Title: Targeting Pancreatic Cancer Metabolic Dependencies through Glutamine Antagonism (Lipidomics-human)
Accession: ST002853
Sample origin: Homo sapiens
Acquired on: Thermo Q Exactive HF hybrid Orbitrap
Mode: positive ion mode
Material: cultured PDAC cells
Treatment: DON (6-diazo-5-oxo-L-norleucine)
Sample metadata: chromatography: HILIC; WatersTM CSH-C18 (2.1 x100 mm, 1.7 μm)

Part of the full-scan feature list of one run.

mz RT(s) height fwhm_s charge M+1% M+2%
131.0639 348 9.9e4 15 - - -
226.2277 348 6.3e4 35 - - -
165.1137 348 4.7e4 115 - - -
136.0903 348 4.1e4 18 - - -
119.0354 348 4.0e4 20 - - -
247.1665 349 1.9e5 162 1 11 -
372.0771 349 1.3e5 19 - - -
121.4926 349 6.2e4 14 - - -
77.7299 349 5.1e4 7 - - -
279.0932 349 4.3e4 59 - - -
121.4702 349 3.8e4 9 - - -
371.0808 349 3.7e4 17 - - -
294.0997 349 2.8e4 20 - - -
479.1908 350 9.9e4 19 1 21 -
144.9277 350 5.4e4 136 - - -
303.9249 350 5.2e4 107 - - -
191.0486 350 5.0e4 21 - - -
137.0589 350 4.9e4 19 - - -
217.1075 350 2.5e4 47 - - -
268.1853 352 1.5e5 15 1 17 -
485.8881 352 3.4e4 32 - - -
290.0851 352 2.9e4 14 - - -
77.7302 353 5.0e4 20 - - -
140.0299 353 5.0e4 19 - - -
77.7518 353 4.1e4 9 - - -
121.4261 353 2.9e4 19 - - -
137.0309 353 2.8e4 17 - - -
93.0217 353 2.5e4 19 - - -
77.7308 354 3.6e4 11 - - -
229.0818 354 3.5e4 23 - - -
121.5145 354 3.2e4 16 - - -
100.0220 354 2.7e4 26 - - -
347.2422 354 2.4e4 97 - - -
77.7520 357 5.1e4 7 - - -
121.4710 357 3.8e4 19 - - -
176.0378 357 2.6e4 29 - - -
268.0258 358 2.0e5 12 - - -
212.0387 358 7.1e4 20 - - -
133.9989 358 3.8e4 19 - - -
97.0402 360 3.7e4 20 - - -
